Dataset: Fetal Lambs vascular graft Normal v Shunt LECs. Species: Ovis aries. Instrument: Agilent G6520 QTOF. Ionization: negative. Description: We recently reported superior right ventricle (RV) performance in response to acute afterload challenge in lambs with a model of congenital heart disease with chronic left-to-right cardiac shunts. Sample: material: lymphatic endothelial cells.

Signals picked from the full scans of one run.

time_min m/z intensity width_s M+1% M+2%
19.74 310.901 1.4e3 35 - -
19.74 300.998 1.2e3 38 - -
19.74 370.871 1.1e3 26 - -
19.74 199.170 9.3e2 32 - -
19.76 254.899 1.6e3 38 - -
19.76 352.853 1.4e3 36 - -
19.76 376.944 1.4e3 9 - -
19.76 280.942 9.4e2 24 - -
19.76 294.886 8.8e2 16 - -
19.78 96.969 1.3e3 8 - -
19.78 176.931 1.2e3 17 - -
19.78 209.006 1.1e3 27 - -
19.78 305.219 8.7e2 33 - -
19.79 438.946 1.4e3 9 - -
19.79 424.561 1.3e3 16 - -
19.79 410.852 1.3e3 49 - -
19.79 866.006 1.3e3 77 - -
19.79 370.868 1.1e3 14 - -
19.79 337.897 8.7e2 43 - -
19.81 424.559 1.7e3 11 - -
19.81 456.833 1.3e3 37 - -
19.81 325.184 9.9e2 63 - -
19.81 311.166 9.4e2 24 - -
19.83 534.807 1.6e3 31 48 -
19.83 414.860 1.5e3 9 - -
19.83 176.043 8.7e2 6 - -
19.84 156.943 1.0e3 9 - -
19.84 446.891 8.3e2 5 - -
19.84 429.245 8.3e2 9 - -
19.86 234.918 1.2e3 27 - -
19.86 335.900 1.0e3 19 - -
19.86 396.217 9.8e2 35 - -
19.86 473.841 8.8e2 12 - -
19.88 194.936 1.7e3 14 - -
19.89 256.233 1.2e3 12 - -
19.91 443.256 8.7e2 8 - -
19.93 410.855 1.5e3 36 - -
19.93 471.247 8.3e2 17 - -
19.94 453.534 1.7e3 11 - -
19.94 490.536 1.3e3 12 62 -
19.96 399.101 1.6e3 8 - -
19.96 346.054 1.6e3 12 - -
19.96 529.525 9.9e2 16 - -
19.96 406.862 9.4e2 28 - -
19.98 315.023 1.1e3 10 - -
19.98 473.525 9.6e2 12 - -
19.98 422.532 9.3e2 13 - -
19.99 461.054 1.8e3 10 22 -
19.99 407.548 1.5e3 11 - -
19.99 272.956 1.2e3 11 - -
19.99 381.089 9.9e2 9 - -
20.01 415.543 1.0e3 14 - -
20.01 502.511 9.5e2 13 - -
20.01 868.054 9.2e2 11 - -
20.01 890.066 8.8e2 9 - -
20.01 135.047 8.6e2 11 - -
20.03 910.043 1.7e3 13 45 -
20.03 336.027 1.6e3 13 29 -
20.03 440.856 1.1e3 19 - -
20.03 907.021 9.2e2 7 - -
20.03 265.148 8.6e2 16 - -
20.03 665.044 8.6e2 6 44 -
20.04 908.052 1.6e3 322 - -
20.04 501.981 1.2e3 8 - -
20.04 344.037 1.2e3 13 - -
20.04 300.992 9.3e2 9 - -
20.04 383.054 8.3e2 5 - -
20.06 210.998 1.1e3 9 - -
20.06 448.882 8.2e2 56 - -
20.08 395.548 1.6e3 12 - -
20.08 485.980 1.6e3 13 - -
20.08 545.991 1.3e3 13 - -
20.08 174.961 1.2e3 10 - -
20.08 227.201 8.7e2 18 - -
20.09 541.979 1.5e3 12 - -
20.09 265.033 1.0e3 29 - -
20.09 320.025 9.8e2 6 - -
20.09 814.082 9.6e2 11 - -
20.13 192.883 1.6e3 63 - -
20.13 251.017 1.2e3 11 - -
20.13 398.539 1.2e3 7 - -
20.13 378.525 1.0e3 7 - -
20.13 335.899 9.7e2 8 - -
20.13 243.970 9.3e2 24 - -
20.13 380.541 8.9e2 12 - -
20.13 820.072 8.5e2 12 - -
20.13 256.900 8.2e2 10 - -
20.14 438.855 1.5e3 23 - -
20.14 758.059 1.5e3 7 - -
20.14 518.853 1.0e3 7 - -
20.16 767.104 1.6e3 16 51 -
20.16 388.552 1.5e3 5 - -
20.18 378.990 1.3e3 12 - -
20.18 222.029 1.2e3 7 - -
20.18 186.974 8.5e2 6 - -
20.19 383.051 1.7e3 15 42 -
20.19 414.847 1.4e3 9 - -
20.19 184.984 1.2e3 20 - -
20.21 218.925 1.0e3 11 - -
20.21 264.034 9.3e2 20 - -
20.21 691.975 9.1e2 31 - -
20.21 424.843 8.3e2 14 - -
20.23 272.883 8.9e2 9 - -
20.24 475.845 1.8e3 8 - -
20.24 473.844 1.4e3 15 - -
20.24 301.000 1.1e3 7 - -
20.24 1033.986 8.4e2 308 - -
20.26 252.906 1.3e3 73 - -
20.26 256.235 1.1e3 48 - -
20.28 440.861 1.5e3 21 38 -
20.28 252.905 1.4e3 40 - -
20.29 209.007 1.1e3 17 - -
20.31 275.021 9.3e2 16 - -
20.31 256.238 8.8e2 9 - -
20.31 1031.022 8.7e2 12 - -
20.33 443.254 9.5e2 66 - -
20.33 390.253 9.2e2 12 - -
20.34 280.940 8.7e2 8 - -
20.34 406.860 8.6e2 18 - -
20.34 581.363 8.4e2 15 42 -
20.36 291.198 9.9e2 27 - -
20.36 209.005 9.1e2 49 - -
20.36 416.804 8.6e2 41 - -
20.38 278.942 1.1e3 16 - -
20.39 143.109 1.3e3 5 - -
20.39 414.540 1.2e3 11 - -
20.39 223.023 1.1e3 18 - -
20.39 256.896 1.0e3 34 - -
20.39 199.171 8.5e2 6 - -
20.39 233.922 8.4e2 29 - -
20.41 445.260 9.2e2 18 - -
20.43 201.024 1.3e3 73 - -
20.44 191.017 1.6e3 26 - -
20.44 407.280 9.4e2 14 - -
20.44 134.972 9.1e2 11 - -
20.46 440.857 1.3e3 9 36 -
20.46 536.807 8.9e2 27 - -
20.46 161.003 8.9e2 36 - -
20.48 197.040 1.8e3 16 - -
20.48 691.970 1.1e3 13 - -
20.49 434.871 1.1e3 17 - -
20.53 192.883 1.5e3 25 - -
20.53 172.831 8.5e2 9 - -
20.54 197.038 1.8e3 31 - -
20.54 414.855 1.7e3 26 - -
20.54 438.854 1.4e3 22 - -
20.54 176.930 9.2e2 10 - -
20.56 395.867 1.8e3 39 - -
20.56 122.032 1.5e3 75 - -
20.58 156.946 1.8e3 55 - -
20.58 222.027 1.2e3 97 - -
20.58 208.066 9.4e2 10 - -
20.59 1031.014 9.7e2 88 - -
20.63 396.217 8.9e2 48 - -
20.64 234.919 1.1e3 40 - -
20.64 176.927 1.1e3 8 - -
20.66 274.880 9.8e2 40 48 -
20.66 442.853 8.5e2 31 - -
20.66 446.884 8.2e2 9 - -
20.68 278.943 1.3e3 18 - -
20.68 444.890 8.3e2 20 - -
20.69 706.993 1.8e3 351 - -
20.69 250.021 9.6e2 8 - -
20.71 257.924 1.0e3 14 - -
20.73 276.946 1.5e3 150 - -
20.73 410.854 1.3e3 17 - -
20.74 265.034 1.1e3 35 - -
20.74 407.276 1.1e3 27 - -
20.74 498.872 8.7e2 12 - -
20.76 407.283 9.5e2 13 - -
20.76 280.943 9.3e2 17 - -
20.76 311.168 8.6e2 56 - -
20.76 198.960 8.5e2 6 - -
20.78 457.830 8.8e2 52 - -
20.78 358.876 8.8e2 37 - -
20.78 458.828 8.4e2 15 - -
20.78 264.034 8.2e2 8 - -
20.79 199.169 9.8e2 95 - -
20.79 186.971 9.6e2 8 - -
20.79 274.883 9.2e2 8 - -
20.79 227.203 8.8e2 13 - -
20.79 498.878 8.6e2 34 - -
20.81 186.977 9.9e2 22 - -
20.83 256.898 1.4e3 21 - -
20.83 438.858 1.3e3 11 - -
20.83 122.967 1.3e3 18 - -
20.83 280.940 8.4e2 16 - -
20.86 199.172 8.5e2 25 - -
20.89 191.017 1.4e3 13 - -
20.89 354.852 1.0e3 62 - -
20.89 218.924 8.8e2 22 - -
20.89 251.017 8.6e2 9 - -
20.91 417.531 1.5e3 11 29 -
20.91 378.989 8.8e2 7 - -
20.91 243.966 8.7e2 44 - -
20.93 197.040 1.5e3 81 - -
20.93 294.890 9.6e2 46 - -
20.93 184.986 9.1e2 23 - -
20.94 517.846 9.0e2 31 - -
20.96 807.989 1.3e3 62 - -
20.96 263.475 1.3e3 10 - -
20.98 252.903 1.1e3 12 - -
20.99 408.011 1.5e3 13 - -
20.99 503.995 1.2e3 14 - -
20.99 500.851 1.1e3 23 - -
21.01 516.974 1.6e3 9 - -
21.01 346.055 1.5e3 18 - -
21.01 638.029 9.9e2 54 - -
21.01 275.017 8.4e2 33 - -
21.01 302.988 8.3e2 21 - -
21.03 440.863 1.7e3 51 42 -
21.03 256.237 1.1e3 19 - -
21.03 291.200 8.7e2 53 - -
21.03 378.992 8.4e2 13 - -
21.04 436.860 1.7e3 88 - -
21.04 325.185 1.1e3 40 - -
21.04 196.882 9.6e2 9 - -
21.04 1176.223 8.5e2 23 - -
21.06 565.943 1.4e3 7 - -
21.06 134.047 1.4e3 15 - -
21.08 473.259 9.0e2 23 - -
21.09 161.003 1.1e3 35 - -
21.09 222.029 1.0e3 11 - -
21.11 278.941 1.1e3 22 - -
21.11 319.230 9.9e2 42 - -
21.13 278.945 1.3e3 19 - -
21.13 434.880 1.0e3 22 - -
21.13 284.266 9.0e2 94 - -
21.13 250.018 8.8e2 7 - -
21.14 233.044 9.8e2 7 - -
21.14 134.972 9.0e2 54 - -
21.16 274.880 1.2e3 35 - -
21.16 305.217 8.8e2 21 - -
21.16 443.255 8.7e2 6 - -
21.18 156.949 1.2e3 13 - -
21.18 460.900 9.7e2 21 - -
21.18 184.982 9.2e2 9 - -
21.18 594.774 8.4e2 98 - -
21.18 498.875 8.4e2 15 - -
21.19 396.222 8.5e2 8 - -
21.21 191.014 1.4e3 72 - -
21.21 196.881 1.3e3 6 - -
21.21 252.905 1.3e3 26 - -
21.21 518.843 1.2e3 14 - -
21.23 536.807 1.1e3 83 - -
21.23 462.901 9.0e2 30 - -
21.26 280.943 9.4e2 9 - -
21.26 396.215 9.3e2 16 - -
21.29 192.884 1.4e3 34 - -
21.29 259.921 8.2e2 27 - -
21.31 186.977 9.9e2 11 - -
21.31 218.927 9.0e2 22 - -
21.33 248.971 1.6e3 30 - -
21.36 256.234 1.2e3 6 - -
21.36 220.925 1.0e3 54 - -
21.36 407.280 1.0e3 56 - -
21.36 280.939 9.0e2 11 - -
21.38 196.883 1.3e3 9 - -
21.38 122.967 1.0e3 11 - -
21.38 205.014 8.6e2 19 - -
21.39 438.856 1.6e3 35 - -
21.39 442.013 1.2e3 22 - -
21.39 253.029 8.7e2 12 - -
21.41 410.854 1.5e3 40 - -
21.43 256.897 1.4e3 41 - -
21.43 458.905 8.4e2 15 - -
21.44 193.026 1.8e3 18 - -
21.46 186.973 1.0e3 13 - -
21.46 439.863 8.2e2 23 - -
21.48 300.994 1.2e3 49 - -
21.48 434.864 1.1e3 6 - -
21.48 209.002 9.9e2 11 - -
21.48 533.810 9.1e2 70 - -
21.49 201.025 1.3e3 44 - -
21.49 265.035 1.2e3 33 - -
21.49 227.202 9.6e2 65 - -
21.49 265.145 8.5e2 7 - -
21.51 396.217 1.1e3 76 - -
21.53 358.877 1.0e3 52 - -
21.53 161.005 1.0e3 81 - -
21.53 256.235 1.0e3 19 - -
21.53 257.922 9.3e2 8 - -
21.53 430.837 8.9e2 10 - -
21.54 218.924 1.0e3 42 - -
21.54 498.872 8.7e2 17 - -
21.56 338.896 1.6e3 105 - -
21.56 276.943 1.4e3 11 - -
21.56 243.969 1.2e3 35 - -
21.56 311.167 8.6e2 40 - -
21.56 498.877 8.5e2 33 - -
21.58 436.859 1.7e3 20 27 -
21.61 198.958 9.0e2 6 - -
21.63 410.858 1.7e3 24 - -
21.63 496.882 1.0e3 9 - -
21.63 275.017 8.6e2 11 - -
21.64 338.978 1.1e3 19 - -
21.64 378.987 8.9e2 20 - -
21.66 222.027 1.2e3 55 - -
21.69 194.888 1.7e3 9 - -
21.69 252.912 1.2e3 13 - -
21.69 577.814 1.1e3 16 - -
21.69 517.851 1.1e3 44 - -
21.71 559.934 1.4e3 13 - -
21.71 171.139 1.1e3 20 - -
21.71 500.846 1.1e3 11 - -
21.71 457.833 1.0e3 10 - -
21.71 580.813 9.1e2 47 - -
21.73 294.888 1.3e3 55 - -
21.73 424.005 1.2e3 8 - -
21.74 176.044 1.3e3 114 - -
21.74 433.290 1.3e3 8 - -
21.74 532.969 1.2e3 10 - -
21.74 362.049 1.1e3 17 - -
21.74 603.960 1.0e3 16 - -
21.74 305.214 9.0e2 6 - -
21.74 638.778 8.9e2 30 - -
21.76 196.880 1.4e3 21 - -
21.76 338.985 1.2e3 10 - -
21.76 563.940 1.0e3 12 51 -
21.78 158.924 1.7e3 20 - -
21.78 436.858 1.4e3 8 - -
21.78 264.026 1.2e3 8 - -
21.78 198.999 9.2e2 9 - -
21.79 271.472 1.3e3 12 28 -
21.79 250.019 8.6e2 33 - -
21.79 430.835 8.5e2 9 - -
21.79 372.872 8.2e2 31 - -
21.81 545.955 1.2e3 16 - -
21.81 325.185 1.0e3 54 - -
21.81 291.199 9.4e2 15 - -
21.81 1062.017 8.7e2 186 - -
21.84 186.974 1.3e3 36 - -
21.84 458.828 1.1e3 23 - -
21.84 413.852 8.2e2 8 - -
21.86 197.037 1.4e3 16 - -
21.86 457.831 1.3e3 69 - -
21.86 439.868 8.3e2 10 - -
21.88 656.791 1.1e3 21 - -
21.88 256.899 9.9e2 19 - -
21.88 280.236 8.7e2 56 - -
21.89 218.921 1.0e3 9 - -
21.89 424.840 8.4e2 23 - -
21.91 606.002 1.8e3 11 - -
21.93 253.026 9.0e2 9 - -
21.94 442.859 8.4e2 55 - -
21.98 256.236 1.0e3 17 - -
21.98 439.875 9.4e2 6 - -
21.98 416.269 8.7e2 18 - -
21.98 468.878 8.3e2 13 - -
21.99 536.804 1.1e3 20 - -
21.99 1031.012 8.5e2 35 - -
22.01 176.929 1.2e3 48 - -
22.03 291.202 8.3e2 10 - -
22.04 193.027 1.7e3 15 - -
22.04 257.924 1.4e3 58 - -
22.04 978.977 9.1e2 100 - -
22.04 205.017 8.4e2 5 - -
22.06 233.923 1.2e3 76 - -
22.06 234.922 1.2e3 11 - -
22.06 415.870 1.0e3 15 - -
22.09 410.853 1.6e3 41 - -
22.09 250.019 1.0e3 11 - -
22.09 430.837 9.6e2 18 - -
22.09 251.018 9.2e2 20 - -
22.11 500.840 1.2e3 10 - -
22.11 201.024 1.2e3 30 - -
22.11 280.941 1.0e3 35 - -
22.11 233.039 9.1e2 15 - -
22.13 252.905 1.3e3 56 - -
22.14 436.861 1.8e3 30 - -
22.14 430.904 8.3e2 16 - -
22.16 807.990 1.3e3 77 - -
22.16 198.955 9.7e2 7 - -
22.16 259.922 9.6e2 20 - -
22.18 233.043 1.2e3 47 - -
22.19 300.994 1.2e3 51 - -
22.19 199.169 8.8e2 41 - -
22.19 220.924 8.5e2 9 - -
22.21 256.896 1.1e3 13 - -
22.23 194.885 1.7e3 18 - -
22.23 196.879 1.2e3 7 - -
22.23 434.873 1.0e3 21 - -
22.23 325.181 9.9e2 16 - -
22.23 443.254 9.1e2 64 - -
22.23 350.842 8.4e2 12 - -
22.24 338.980 1.2e3 32 - -
22.26 209.005 1.0e3 59 - -
22.26 407.278 8.8e2 45 - -
22.26 318.897 8.3e2 9 - -
22.28 248.971 1.2e3 13 - -
22.28 416.875 1.2e3 25 - -
22.28 170.832 1.1e3 118 - -
22.28 280.937 8.9e2 19 - -
22.29 214.913 1.0e3 26 - -
22.31 460.902 8.3e2 45 - -
22.33 234.922 1.3e3 11 - -
22.33 354.853 9.7e2 29 - -
22.34 294.892 1.0e3 14 - -
22.34 280.235 1.0e3 18 - -
22.34 243.967 8.5e2 25 - -
